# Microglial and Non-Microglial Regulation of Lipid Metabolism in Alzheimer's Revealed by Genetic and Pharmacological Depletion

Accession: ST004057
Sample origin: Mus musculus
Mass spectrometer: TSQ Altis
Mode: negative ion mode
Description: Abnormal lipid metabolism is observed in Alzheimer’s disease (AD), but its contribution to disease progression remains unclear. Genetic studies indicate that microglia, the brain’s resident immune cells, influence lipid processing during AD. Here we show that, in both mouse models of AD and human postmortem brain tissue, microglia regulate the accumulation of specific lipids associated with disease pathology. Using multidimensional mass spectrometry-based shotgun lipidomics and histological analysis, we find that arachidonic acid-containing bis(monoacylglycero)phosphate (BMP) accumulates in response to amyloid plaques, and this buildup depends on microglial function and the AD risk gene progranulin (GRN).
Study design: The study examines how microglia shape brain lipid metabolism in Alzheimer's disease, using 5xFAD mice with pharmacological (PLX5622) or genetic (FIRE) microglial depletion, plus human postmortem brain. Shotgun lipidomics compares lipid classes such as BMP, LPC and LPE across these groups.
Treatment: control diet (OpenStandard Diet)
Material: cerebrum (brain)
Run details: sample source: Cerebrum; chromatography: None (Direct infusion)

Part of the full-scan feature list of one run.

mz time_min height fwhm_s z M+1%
621.5 0.24 8.8e4 4 - -
802.8 0.24 7.9e4 18 - -
691.8 0.24 7.6e4 21 - -
689.5 0.24 7.3e4 8 - -
973.6 0.24 6.0e4 11 - -
910.9 0.24 5.8e4 3 - -
903.0 0.24 5.3e4 9 - -
989.0 0.24 4.2e4 10 - -
677.9 0.25 8.9e4 8 - -
687.8 0.25 7.8e4 10 - -
619.0 0.25 7.6e4 17 - -
633.1 0.25 7.2e4 11 - -
860.7 0.25 6.9e4 12 - -
673.8 0.25 6.3e4 6 - -
711.9 0.25 6.2e4 15 - -
840.1 0.25 6.2e4 6 - -
995.4 0.25 5.5e4 5 - -
954.5 0.25 4.9e4 12 - -
935.3 0.25 4.6e4 21 - -
986.4 0.25 4.2e4 15 - -
955.1 0.25 3.5e4 8 - -
679.7 0.27 1.1e5 10 - -
628.9 0.27 9.0e4 38 - -
661.6 0.27 7.3e4 6 - -
833.8 0.27 6.4e4 6 - -
829.6 0.27 6.3e4 5 - -
925.0 0.27 6.1e4 10 1 71
632.3 0.27 5.9e4 9 - -
933.9 0.27 5.9e4 13 - -
771.6 0.27 5.8e4 14 - -
831.9 0.27 5.7e4 15 - -
968.9 0.27 5.7e4 4 - -
901.6 0.27 5.3e4 9 - -
920.9 0.27 5.3e4 9 - -
663.3 0.27 4.8e4 6 - -
881.3 0.27 4.6e4 6 - -
931.6 0.27 4.5e4 13 - -
938.0 0.27 4.3e4 6 - -
704.7 0.28 7.6e4 10 - -
764.0 0.28 7.5e4 19 - -
823.7 0.28 7.1e4 14 - -
638.4 0.28 7.1e4 3 - -
610.5 0.28 6.8e4 17 - -
725.3 0.28 6.7e4 19 - -
628.0 0.28 6.6e4 25 - -
915.8 0.28 6.4e4 4 - -
899.3 0.28 6.0e4 14 - -
877.5 0.28 5.7e4 6 - -
960.6 0.28 4.9e4 18 - -
683.8 0.28 4.9e4 6 - -
948.9 0.28 4.5e4 17 - -
895.8 0.28 4.0e4 11 - -
727.1 0.29 8.1e4 11 - -
983.3 0.29 5.9e4 6 - -
831.2 0.29 5.5e4 8 - -
901.2 0.29 5.4e4 20 - -
697.8 0.29 4.9e4 5 - -
894.3 0.29 4.7e4 9 - -
919.5 0.29 4.7e4 13 - -
974.4 0.29 4.1e4 12 - -
980.1 0.29 3.3e4 11 - -
622.9 0.31 7.2e4 13 - -
650.3 0.31 7.0e4 12 - -
812.8 0.31 6.8e4 22 - -
902.3 0.31 6.4e4 10 - -
733.4 0.31 5.2e4 10 - -
913.0 0.31 5.2e4 7 - -
988.0 0.31 5.0e4 12 - -
992.4 0.31 4.0e4 14 - -
983.0 0.31 3.8e4 11 - -
718.3 0.32 7.5e4 4 - -
867.0 0.32 6.9e4 14 - -
941.3 0.32 5.4e4 13 - -
625.4 0.32 5.1e4 18 - -
909.0 0.32 4.1e4 10 - -
861.6 0.33 7.9e4 6 - -
635.8 0.33 7.8e4 9 - -
603.4 0.33 7.3e4 8 - -
719.0 0.33 6.5e4 10 - -
626.8 0.33 6.5e4 14 - -
866.4 0.33 6.3e4 8 - -
998.4 0.33 6.2e4 4 1 95
645.1 0.33 6.1e4 14 - -
804.1 0.33 6.0e4 5 - -
815.3 0.33 5.2e4 12 - -
803.2 0.33 5.2e4 10 - -
771.1 0.33 4.6e4 8 - -
892.0 0.33 4.5e4 11 - -
875.7 0.33 4.4e4 7 - -
982.5 0.33 2.0e4 3 - -
601.9 0.35 8.3e4 11 - -
876.9 0.35 6.8e4 10 - -
651.9 0.35 6.5e4 12 - -
760.3 0.35 6.4e4 18 - -
614.4 0.35 6.3e4 9 - -
845.9 0.35 6.2e4 6 - -
807.1 0.35 6.1e4 10 - -
809.0 0.35 6.0e4 7 - -
994.5 0.35 4.3e4 15 - -
898.4 0.35 4.2e4 19 - -
986.9 0.35 3.9e4 6 - -
983.8 0.35 3.6e4 10 - -
977.1 0.35 3.4e4 6 - -
762.8 0.36 1.1e5 14 - -
788.2 0.36 1.1e5 11 - -
774.0 0.36 1.1e5 9 - -
600.9 0.36 1.1e5 18 - -
605.0 0.36 1.0e5 6 - -
693.3 0.36 9.0e4 16 - -
659.3 0.36 8.9e4 8 - -
794.0 0.36 8.4e4 11 - -
738.6 0.36 7.4e4 7 - -
798.4 0.36 7.1e4 14 1 75
811.4 0.36 7.0e4 20 - -
699.0 0.36 6.9e4 18 - -
818.2 0.36 6.1e4 10 - -
969.4 0.36 5.2e4 17 - -
698.3 0.36 4.8e4 5 - -
941.6 0.36 4.2e4 9 - -
661.6 0.37 9.0e4 5 - -
700.2 0.37 6.9e4 7 - -
917.8 0.37 5.9e4 13 - -
988.5 0.37 5.8e4 4 - -
939.0 0.37 5.4e4 12 - -
970.0 0.37 4.9e4 12 - -
756.3 0.37 4.1e4 4 - -
943.5 0.37 3.8e4 12 - -
780.2 0.37 3.7e4 6 - -
885.2 0.39 9.5e4 8 - -
643.6 0.39 8.4e4 8 - -
731.3 0.39 7.5e4 10 - -
624.1 0.39 7.2e4 13 - -
667.5 0.39 6.5e4 6 - -
936.8 0.39 6.3e4 5 - -
782.4 0.39 6.3e4 14 - -
650.9 0.39 6.3e4 19 - -
608.1 0.39 6.2e4 5 - -
681.3 0.39 5.8e4 12 - -
958.5 0.39 5.2e4 6 - -
871.3 0.39 4.8e4 5 - -
928.2 0.39 4.5e4 19 - -
980.5 0.39 4.4e4 11 - -
914.3 0.39 4.2e4 10 - -
919.3 0.39 3.1e4 3 - -
623.3 0.40 8.8e4 8 - -
701.0 0.40 7.2e4 10 - -
906.6 0.40 5.3e4 25 - -
827.6 0.40 5.2e4 18 - -
904.2 0.40 4.9e4 10 - -
976.1 0.40 4.5e4 21 - -
930.2 0.40 4.3e4 10 - -
829.9 0.40 4.2e4 9 - -
855.2 0.40 4.2e4 10 - -
868.9 0.40 3.7e4 14 - -
908.5 0.40 3.5e4 5 - -
762.1 0.41 1.1e5 13 - -
841.7 0.41 9.3e4 11 - -
757.2 0.41 6.9e4 6 - -
656.0 0.41 6.6e4 27 - -
627.3 0.41 6.1e4 10 - -
854.6 0.41 5.3e4 7 - -
963.7 0.41 4.9e4 14 - -
639.6 0.41 4.8e4 6 - -
843.9 0.41 4.6e4 8 - -
993.9 0.41 4.5e4 5 - -
946.8 0.41 4.3e4 6 - -
742.1 0.43 7.1e4 6 - -
862.7 0.43 6.9e4 19 - -
673.4 0.43 6.1e4 7 - -
802.2 0.43 5.8e4 12 - -
820.6 0.43 5.6e4 7 - -
679.0 0.43 5.6e4 10 - -
646.0 0.43 5.1e4 13 - -
776.5 0.44 1.0e5 12 - -
775.7 0.44 9.8e4 4 - -
629.4 0.44 7.0e4 24 - -
846.2 0.44 6.6e4 4 1 81
715.4 0.44 6.2e4 17 - -
656.6 0.44 5.4e4 9 - -
758.0 0.44 5.4e4 7 - -
867.6 0.44 4.1e4 11 - -
986.4 0.44 3.7e4 10 - -
998.9 0.44 3.2e4 6 - -
631.2 0.45 7.0e4 14 - -
613.4 0.45 6.4e4 8 - -
850.1 0.45 6.1e4 9 - -
626.1 0.45 5.5e4 6 - -
801.7 0.45 5.4e4 8 - -
822.1 0.45 5.1e4 15 - -
860.2 0.45 5.0e4 4 - -
654.3 0.45 4.9e4 18 - -
979.7 0.45 4.0e4 9 - -
708.7 0.47 9.9e4 11 - -
742.6 0.47 9.2e4 14 1 67
688.7 0.47 7.7e4 21 - -
647.9 0.47 7.6e4 14 - -
737.4 0.47 6.2e4 5 - -
719.9 0.47 5.8e4 16 - -
658.7 0.47 5.3e4 7 - -
948.0 0.47 4.6e4 5 - -
